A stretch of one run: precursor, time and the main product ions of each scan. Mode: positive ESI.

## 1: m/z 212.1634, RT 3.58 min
```
149.0597|999
105.0340|234
106.0417|131
84.9607|107
131.0843|93
167.0994|59
200.0956|59
137.0963|57
147.0712|55
150.0555|54
77.0385|50
149.0132|50
181.0224|50
165.1287|48
149.0970|44
158.0578|34
129.0697|32
173.0567|32
193.1180|32
```

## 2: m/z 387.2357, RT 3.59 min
```
387.2361|999
334.0984|58
172.0646|57
325.1724|55
151.9531|48
285.1360|48
362.7232|45
385.2913|45
169.0596|42
312.9556|42
331.8530|39
209.1150|38
210.1156|38
220.0991|37
148.0688|36
359.0900|36
149.9955|35
143.1069|34
270.0915|34
134.0611|32
265.0422|32
267.0641|32
327.1189|31
377.0529|31
211.0237|30
277.1009|30
333.8626|30
385.2295|30
265.1372|29
385.1310|29
151.0113|28
231.0887|28
247.1303|28
253.1264|27
264.1306|27
270.9041|27
```

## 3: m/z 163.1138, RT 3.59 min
```
105.0343|999
137.0568|385
125.0415|115
86.0011|97
106.0437|91
139.9835|91
145.0672|88
152.9854|88
135.1147|79
151.0615|79
116.9709|73
131.0228|67
141.0351|67
144.9811|67
137.0925|64
146.0275|61
147.0749|51
```

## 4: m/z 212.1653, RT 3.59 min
```
149.0588|999
105.0337|500
150.0568|111
116.0029|67
151.1092|66
192.9995|64
184.0250|60
197.0412|56
173.0048|54
156.9725|47
135.0813|45
167.0491|37
167.9908|37
175.0018|36
119.0103|30
```

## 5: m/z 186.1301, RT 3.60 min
```
163.1140|999
181.1245|684
186.1292|333
75.0260|207
127.0942|173
182.1273|161
164.1185|143
125.0960|128
181.0395|79
107.0554|71
181.9467|62
145.1008|58
163.0031|58
146.9380|56
174.0921|56
153.0826|55
176.0756|55
83.0831|52
163.9929|52
93.0342|50
77.0071|49
113.0273|47
153.9593|47
126.0543|46
94.0421|44
119.9505|43
161.9804|43
118.9418|41
162.0567|38
97.0980|36
139.0781|35
80.0200|30
119.9942|30
179.9490|30
```

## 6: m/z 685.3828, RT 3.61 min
```
685.3784|999
622.0392|210
367.1412|111
337.1052|90
608.9203|83
257.0979|81
525.6472|77
221.1362|72
228.1257|70
265.0394|70
253.0150|68
229.9170|66
325.0375|66
529.0082|66
166.0876|63
241.0374|63
293.9852|63
297.9898|63
313.9677|63
366.1383|63
371.0777|63
399.1239|61
424.0245|61
519.1522|61
558.0458|61
568.3304|61
149.0150|59
189.0050|59
209.0119|59
602.0494|59
473.2831|57
523.9469|57
643.7806|57
171.1111|55
396.9993|55
417.7743|55
```

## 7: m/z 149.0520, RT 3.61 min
```
105.0337|999
104.9362|80
120.0525|55
143.0292|55
106.0368|53
132.1010|50
121.9657|44
130.0877|43
132.9402|39
105.0673|32
```

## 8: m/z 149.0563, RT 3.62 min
```
149.0594|999
105.0340|173
106.0370|8
87.0369|7
77.0411|6
123.9682|6
137.9857|6
121.1014|5
```

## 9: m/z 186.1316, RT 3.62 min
```
163.1145|999
181.1233|602
127.0909|316
145.1040|184
186.1336|181
182.1242|165
164.1147|127
75.0250|118
83.0861|118
77.0058|57
117.9833|54
181.8810|52
125.0970|49
181.0867|49
162.9650|46
115.0569|42
147.0994|39
170.0918|39
181.0157|37
123.1123|35
125.9675|35
161.0483|35
121.0689|34
157.1222|34
167.0971|34
181.9272|34
79.0100|32
94.0273|30
133.0531|30
```

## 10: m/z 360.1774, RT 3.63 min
```
163.0741|999
105.0347|209
164.0783|103
149.0627|66
99.0466|56
349.0069|42
289.0994|41
153.0936|38
351.6912|38
117.0732|37
162.0969|35
312.9041|34
345.0907|33
318.6885|31
```

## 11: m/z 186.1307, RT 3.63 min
```
163.1151|999
181.1254|663
186.1307|294
145.1039|240
127.0922|130
164.1191|74
93.0353|61
181.9468|51
79.0217|50
139.0779|45
75.0256|38
182.1324|36
```

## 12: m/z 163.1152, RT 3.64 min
```
105.0334|999
106.0385|196
132.0474|179
163.1152|175
105.0145|166
160.0487|149
107.0160|141
137.0544|137
150.0636|137
95.0098|132
129.0275|120
138.9899|120
99.0141|115
111.0774|115
128.1320|115
149.0650|111
117.0678|107
118.0084|98
154.9869|94
122.0166|73
135.0788|73
```

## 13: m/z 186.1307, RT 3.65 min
```
163.1154|999
181.1250|520
186.1335|189
145.1042|136
182.1264|95
127.0953|77
164.1121|76
93.0390|71
77.0051|66
75.0253|53
107.0542|46
160.0788|38
177.0235|31
```

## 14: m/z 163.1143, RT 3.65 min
```
105.0341|999
163.1116|403
137.0571|286
75.0267|274
140.0591|221
151.0637|197
145.1039|182
98.9617|119
134.0473|119
143.0327|107
123.0436|95
159.0197|89
124.0128|84
88.9847|81
113.0444|78
80.9470|75
149.0417|69
122.0599|66
145.9073|66
94.0667|63
160.0535|63
85.0998|60
123.0789|57
152.9824|57
```

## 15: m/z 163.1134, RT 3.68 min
```
105.0321|999
137.0575|417
149.0622|269
128.0476|157
139.0511|115
163.1160|115
79.0219|112
134.9752|112
145.0488|109
138.9931|103
106.0352|95
105.0053|86
107.0053|80
138.0649|80
104.0117|74
107.0568|74
145.0104|74
160.0719|74
127.0899|65
122.0929|62
139.9798|62
```

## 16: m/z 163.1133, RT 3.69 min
```
105.0329|999
128.0511|227
137.0558|203
160.0690|188
163.1166|145
110.0414|114
149.0613|101
151.0641|95
97.9897|79
146.1077|79
122.0689|76
136.1113|74
146.0563|66
83.0833|64
160.0108|62
140.0557|58
143.9928|58
118.0485|56
123.0684|56
152.9869|56
79.0551|54
86.0037|54
102.9402|54
84.0054|50
106.0481|48
107.0511|48
147.0420|48
117.9100|46
160.0388|46
104.9291|45
109.0135|45
127.0883|41
102.0951|37
153.0887|37
139.9846|35
```

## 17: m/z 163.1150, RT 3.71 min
```
105.0329|999
137.0594|291
163.1162|184
128.0493|177
107.0199|114
115.0528|114
107.0496|111
99.0613|107
149.0701|103
151.0644|103
161.0725|100
101.9493|81
123.0423|81
158.9707|74
151.0238|59
```

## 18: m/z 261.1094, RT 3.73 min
```
261.1104|999
167.0219|105
191.0870|93
240.0570|93
197.0143|76
146.1571|73
105.0324|71
214.0464|69
116.0250|66
143.9873|66
197.0843|66
184.0871|64
194.0764|64
134.9986|61
145.0825|61
149.0497|59
149.1022|59
215.0222|59
236.0711|59
200.1010|56
181.0643|49
196.9608|49
197.1491|49
99.0103|47
244.1736|47
256.9891|47
166.9945|44
237.2241|44
167.0741|42
239.0425|39
259.1253|39
```

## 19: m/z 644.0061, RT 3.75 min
```
644.0091|999
149.0596|466
337.1032|183
602.0175|181
315.1251|174
640.9974|153
254.1590|141
120.0792|132
641.5166|114
366.1369|111
365.1406|104
474.4321|93
202.0193|90
338.1138|90
175.1177|83
555.0841|83
596.9979|83
327.1374|81
149.0124|79
510.6505|79
542.2145|79
285.0183|76
334.0846|74
642.3280|72
605.2698|70
498.9107|67
604.1795|67
620.3146|67
259.0876|63
443.0017|63
579.0250|63
295.1066|60
382.1295|60
435.2130|60
316.1288|58
424.9740|58
```

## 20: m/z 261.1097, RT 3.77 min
```
261.1092|999
200.0971|169
125.0085|139
143.1173|110
243.1629|85
199.0606|78
192.0392|76
201.0954|66
215.1068|61
148.9845|54
202.0174|51
237.9147|51
233.1215|49
130.9871|46
190.9648|46
223.9510|46
```

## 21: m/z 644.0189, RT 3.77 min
```
149.0599|999
337.0969|648
602.0261|453
315.1228|422
265.0913|383
641.0052|375
233.0689|289
287.1577|281
124.0861|265
267.0510|265
82.9353|250
337.0584|250
285.0618|242
567.1977|242
641.5038|242
423.0199|234
102.0667|226
426.3220|226
487.5614|226
329.0646|219
340.0089|219
596.9852|219
125.9871|211
185.9445|211
554.1186|211
133.0824|203
199.0903|203
626.1359|203
253.9116|195
258.0862|195
262.9409|195
282.0814|195
405.9839|195
622.0025|195
163.0412|187
237.0341|187
```

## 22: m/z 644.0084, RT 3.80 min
```
644.0101|999
149.0592|329
641.0067|194
337.1045|182
641.4969|112
365.1370|91
315.1239|78
437.9592|78
494.0425|78
177.1135|72
317.9777|72
529.0033|72
564.9448|66
590.6533|66
148.0563|65
336.9444|65
622.0261|65
364.0187|63
179.0033|61
278.9661|61
342.1920|61
517.1594|61
211.1225|59
334.0915|59
602.0295|59
603.0150|59
337.1398|57
517.9581|57
538.7241|57
134.9326|55
199.1107|55
257.0992|55
641.1128|55
124.0802|53
224.9430|53
414.0735|53
```

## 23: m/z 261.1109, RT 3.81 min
```
261.1093|999
200.0959|104
216.0841|104
133.0078|84
191.0954|84
143.9779|82
169.1077|79
177.0342|79
162.1011|75
189.1075|75
82.9438|66
95.0635|66
136.9267|66
226.1058|66
243.1609|57
105.0306|55
157.9681|55
201.1552|51
178.9492|49
218.1019|49
243.0773|49
188.0570|44
243.0994|44
245.0731|44
156.9911|40
161.0597|40
203.0835|37
238.9933|37
242.8613|37
246.0812|37
259.1141|37
167.1080|35
```

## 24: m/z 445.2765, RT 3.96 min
```
445.2779|999
117.0914|76
233.0804|73
132.1093|63
245.1066|63
443.3235|62
215.0208|59
157.0847|56
238.1606|56
314.1885|50
315.9014|50
371.1873|50
408.4781|45
413.1379|44
261.1588|42
178.9912|41
248.9332|41
425.0468|41
274.1833|40
106.0333|38
175.1039|38
202.0069|38
412.1009|38
163.0246|37
230.1539|37
236.1561|37
255.1690|37
149.0554|35
165.0156|35
182.0589|35
212.9819|34
235.0489|34
267.1109|34
358.1058|34
407.0639|34
409.0531|34
```

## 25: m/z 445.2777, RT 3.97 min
```
445.2791|999
233.0800|47
443.2175|42
337.1085|37
175.1360|36
435.8863|35
195.9294|27
335.1139|25
393.1225|25
348.1087|24
201.0890|23
303.0305|23
348.2348|23
443.2819|23
235.1473|23
235.0806|22
279.0749|22
184.0102|20
285.0957|20
322.0545|20
356.8646|20
283.0226|19
330.2101|19
211.0520|18
218.9975|18
318.0227|18
390.1018|18
428.5099|18
133.0367|17
175.9050|17
195.0919|17
212.9249|17
221.1054|17
268.0933|16
286.1406|16
443.1795|16
```

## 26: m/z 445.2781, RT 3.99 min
```
445.2761|999
131.0709|68
285.0775|66
128.0701|61
313.1286|60
360.0523|60
405.0126|60
102.1287|57
233.0819|47
234.1007|47
101.0713|46
239.1589|46
135.0001|44
156.0122|44
283.0204|44
435.1790|44
149.0217|43
163.0718|43
225.0578|43
328.8272|43
136.0743|41
392.9938|41
399.0741|41
233.0454|39
382.1720|39
253.1325|36
337.0747|36
394.8893|36
132.0057|35
149.0404|35
168.0034|35
204.1313|35
333.1107|35
198.0157|33
245.1393|33
257.0487|33
```

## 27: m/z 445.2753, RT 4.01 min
```
445.2789|999
233.0781|148
443.2248|146
443.3389|111
286.0266|93
387.6591|93
289.0282|86
191.0253|74
197.0057|74
408.0674|74
135.0540|72
330.9183|67
211.0476|63
247.9272|63
328.9731|60
149.0601|58
202.2013|58
442.7721|58
382.0747|56
434.0158|56
89.0576|53
384.9259|53
111.0575|49
130.1052|49
128.1007|46
237.0789|46
271.1932|46
313.1518|46
263.1320|44
305.8815|44
333.0985|44
388.1169|44
403.1295|44
407.0681|44
358.1328|42
406.2028|42
```

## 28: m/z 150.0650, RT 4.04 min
```
105.0332|999
150.0629|714
133.0837|106
136.9944|77
121.0305|71
126.9730|71
95.0519|64
137.0280|52
121.9687|50
122.0224|50
94.0002|48
77.0396|44
106.0277|37
107.0863|35
```

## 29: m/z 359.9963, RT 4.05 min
```
163.0747|999
164.0790|198
105.0337|116
149.0591|55
330.7000|44
109.1047|38
85.0295|35
```

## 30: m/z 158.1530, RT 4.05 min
```
158.1533|999
106.9928|121
146.9590|110
126.0057|89
114.0137|86
141.0861|67
125.0003|62
146.9409|62
149.9850|62
102.0719|43
```

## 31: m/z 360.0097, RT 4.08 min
```
163.0754|999
105.0335|287
98.0956|59
195.0126|54
319.8785|54
181.0940|51
350.0060|50
211.2034|48
312.0324|48
250.0675|47
270.1664|45
352.3483|44
226.1411|42
315.0527|42
106.0359|38
163.0266|38
333.1380|38
342.0863|38
351.0169|38
135.0443|36
289.9839|36
149.0251|35
182.1104|33
307.1148|33
316.0745|33
358.2525|33
301.1318|32
129.0342|30
133.1002|30
162.0725|30
175.0903|30
233.1059|30
238.0064|30
319.1946|30
```

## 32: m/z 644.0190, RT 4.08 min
```
644.0128|999
149.0593|515
337.1067|274
150.0606|179
471.1022|154
315.1240|151
529.2881|126
641.0095|123
215.0173|120
399.8655|105
407.0555|102
440.0486|99
262.8950|96
253.0722|92
337.0111|92
560.0924|92
159.0444|89
180.9240|86
285.0506|86
372.1021|86
419.2255|86
638.0084|86
317.0230|83
321.0470|83
540.0111|83
583.7924|83
287.0864|80
365.1209|80
616.5689|80
269.0812|77
409.0591|77
530.8337|77
124.0776|74
182.9427|74
273.1230|74
584.2669|74
```

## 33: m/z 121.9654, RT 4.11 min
```
121.9646|999
88.0258|85
90.9508|56
95.0870|56
100.0164|56
108.9582|41
113.9629|35
```

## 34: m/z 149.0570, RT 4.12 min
```
149.0588|999
105.0342|125
77.0390|11
130.0401|10
146.0895|8
99.0026|8
130.0882|6
136.9916|6
130.0062|5
105.0951|5
```

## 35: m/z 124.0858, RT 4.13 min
```
124.0868|999
114.9678|91
122.0357|65
102.9732|62
```

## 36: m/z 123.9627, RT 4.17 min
```
91.0211|999
80.0495|773
112.0387|677
99.9499|612
90.9480|516
```

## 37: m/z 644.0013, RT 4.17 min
```
337.1114|999
331.0055|766
149.0586|701
641.3309|610
641.5351|571
338.0768|532
536.5270|493
204.0912|480
197.0177|467
286.9547|454
275.9544|441
301.0027|441
470.2085|441
365.1306|428
125.9883|415
433.0772|415
546.0540|415
180.0702|402
521.0220|402
546.5799|402
552.1063|389
319.2267|376
351.0023|376
241.0475|363
221.1363|350
86.0967|337
158.9905|337
305.1245|337
444.8850|337
459.2198|337
201.0701|324
235.0226|311
389.0503|311
543.0085|311
219.1078|299
220.0245|299
```

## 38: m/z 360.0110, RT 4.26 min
```
163.0743|999
105.0331|173
164.0741|123
149.0610|55
353.8798|54
161.0059|46
329.7304|40
340.0021|38
214.9242|36
161.0598|35
253.0636|35
292.1449|34
152.9883|33
299.0085|33
257.0826|32
163.0214|30
```

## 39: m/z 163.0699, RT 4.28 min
```
105.0345|999
140.0378|107
149.0646|81
157.0333|81
145.0683|71
160.0403|71
106.0324|64
```

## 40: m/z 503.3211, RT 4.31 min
```
503.3190|999
117.0910|135
163.0654|71
147.0480|56
348.1065|56
161.0153|53
423.9979|52
485.3745|50
250.0453|49
408.0446|46
431.0571|46
127.0756|45
152.0176|45
288.9409|45
377.0417|45
464.9951|45
501.5974|45
374.9660|43
482.1349|43
500.3829|43
239.0517|42
191.1854|40
399.0825|40
230.9978|39
279.1836|39
318.0162|39
359.0529|39
190.1317|37
441.3438|37
189.0510|36
278.1422|36
338.1138|36
221.1526|33
291.2096|33
312.1114|33
320.9950|33
```

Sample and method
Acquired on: impact
Method: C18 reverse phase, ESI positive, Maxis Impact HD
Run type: blank
Data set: Malawi Legume Study
Keywords: Stool, metabolomics
